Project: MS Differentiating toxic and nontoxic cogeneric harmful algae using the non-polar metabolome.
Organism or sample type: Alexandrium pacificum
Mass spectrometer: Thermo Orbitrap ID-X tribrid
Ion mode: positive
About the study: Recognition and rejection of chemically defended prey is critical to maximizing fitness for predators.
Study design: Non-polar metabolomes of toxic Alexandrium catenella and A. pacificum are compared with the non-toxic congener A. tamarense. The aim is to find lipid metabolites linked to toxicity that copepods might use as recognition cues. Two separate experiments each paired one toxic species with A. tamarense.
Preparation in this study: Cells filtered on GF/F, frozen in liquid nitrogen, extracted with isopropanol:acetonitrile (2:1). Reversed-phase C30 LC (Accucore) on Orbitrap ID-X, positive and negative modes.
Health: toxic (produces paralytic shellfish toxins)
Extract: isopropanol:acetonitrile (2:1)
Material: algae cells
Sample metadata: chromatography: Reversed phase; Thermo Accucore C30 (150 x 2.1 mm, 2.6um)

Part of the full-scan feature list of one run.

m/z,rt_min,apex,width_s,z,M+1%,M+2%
594.509,4.46,7.4e5,5,1,38,-
766.559,4.47,3.5e6,7,1,45,11
369.352,4.47,1.3e6,6,-,-,-
562.483,4.47,1.2e6,6,1,44,-
1174.956,4.47,1.0e6,5,1,80,49
679.562,4.47,9.7e5,4,1,46,-
734.649,4.47,7.4e5,5,-,-,-
601.423,4.47,6.5e5,3,1,34,-
1171.909,4.47,6.3e5,4,1,81,34
577.519,4.47,6.2e5,7,1,38,-
275.201,4.47,5.7e5,6,-,-,-
771.573,4.48,1.2e6,4,1,31,-
603.535,4.48,1.1e6,5,1,41,34
912.635,4.48,9.4e5,9,-,-,-
604.530,4.48,9.2e5,9,1,39,-
566.478,4.48,7.6e5,5,1,41,-
1098.715,4.48,7.0e5,6,1,54,-
825.549,4.48,2.4e6,4,1,49,14
797.531,4.48,1.1e6,3,1,43,-
685.480,4.48,7.4e5,4,1,47,-
661.480,4.49,3.3e6,3,1,51,9
606.509,4.49,1.9e6,3,1,45,-
846.609,4.49,1.1e6,4,1,58,-
662.536,4.49,9.4e5,4,1,33,-
611.465,4.49,9.2e5,3,1,56,-
705.578,4.49,7.5e5,4,1,49,-
851.565,4.49,5.5e5,3,1,64,-
800.604,4.50,3.2e6,5,1,51,12
592.494,4.50,1.4e6,5,1,27,-
1197.924,4.50,9.1e5,4,1,98,39
597.449,4.50,8.8e5,3,1,39,-
828.578,4.50,8.8e5,3,1,56,-
639.498,4.50,6.7e5,3,-,-,-
896.640,4.50,6.1e5,10,1,63,-
922.677,4.50,5.4e5,3,-,-,-
678.509,4.50,5.4e5,4,-,-,-
668.525,4.51,2.2e6,4,1,50,-
694.541,4.51,1.2e6,4,1,48,-
775.549,4.51,9.4e5,5,-,-,-
1224.972,4.51,8.2e5,3,1,78,32
1221.924,4.52,2.6e6,5,1,92,35
631.539,4.52,2.2e6,6,-,-,-
651.439,4.52,2.1e6,7,1,43,10
640.530,4.52,1.3e6,4,1,53,19
587.467,4.52,9.6e5,5,-,-,-
687.496,4.52,7.1e5,5,1,32,-
725.518,4.52,6.8e5,6,1,30,-
477.478,4.52,5.8e5,7,-,-,-
616.493,4.52,5.3e5,6,-,-,-
385.274,4.53,1.3e6,6,-,-,-
311.237,4.54,1.1e6,5,-,-,-
1242.984,4.54,1.0e6,4,-,-,-
313.274,4.54,9.6e5,6,1,22,-
569.456,4.54,8.6e5,5,1,56,17
657.520,4.54,6.3e5,5,-,-,-
850.617,4.55,1.6e6,5,1,58,15
720.562,4.56,3.3e6,4,1,39,9
632.544,4.56,1.6e6,6,1,26,-
848.588,4.56,9.2e5,3,1,50,-
653.523,4.56,8.7e5,7,1,49,-
750.586,4.57,1.6e6,5,1,44,-
1243.988,4.57,7.8e5,6,-,-,-
1363.060,4.57,6.2e5,4,1,83,36
782.650,4.57,6.0e5,3,1,39,-
536.467,4.57,5.6e5,4,-,-,-
676.599,4.58,8.5e5,7,-,-,-
424.451,4.59,1.5e6,6,1,30,-
703.452,4.59,5.9e5,7,-,-,-
756.599,4.60,6.2e5,5,-,-,-
751.533,4.60,3.7e6,4,1,50,11
610.184,4.60,2.2e6,5,1,33,35
774.609,4.60,7.8e5,4,1,34,-
717.651,4.61,1.2e6,4,1,53,19
780.635,4.61,7.7e5,7,1,58,-
706.541,4.61,5.3e5,4,1,52,-
1129.685,4.62,2.9e6,5,1,66,28
754.619,4.62,2.8e6,5,1,48,12
661.480,4.62,2.1e6,5,1,40,9
830.593,4.62,6.4e5,5,1,54,-
684.556,4.63,1.3e6,4,1,43,-
800.661,4.64,7.1e5,6,1,57,-
784.588,4.65,1.1e6,4,1,47,12
761.512,4.65,8.3e5,5,1,51,12
806.614,4.66,1.3e6,4,1,53,14
914.651,4.66,8.0e5,7,1,59,18
478.389,4.67,1.4e6,10,-,-,-
492.405,4.67,7.4e5,9,-,-,-
759.567,4.67,6.0e5,4,1,51,-
1004.755,4.68,5.6e5,4,1,60,19
934.677,4.68,5.4e5,4,1,54,-
707.703,4.69,3.4e6,7,1,50,11
958.734,4.69,1.4e6,7,1,55,20
637.480,4.69,8.0e5,6,1,48,14
1028.755,4.69,6.9e5,7,1,71,24
550.629,4.70,2.9e6,5,1,44,8
586.519,4.71,2.6e6,4,1,40,10
626.512,4.71,1.7e6,4,1,38,-
958.677,4.71,6.8e5,7,1,67,27
413.266,4.71,5.5e5,10,-,-,-
1047.877,4.72,3.4e6,3,1,70,20
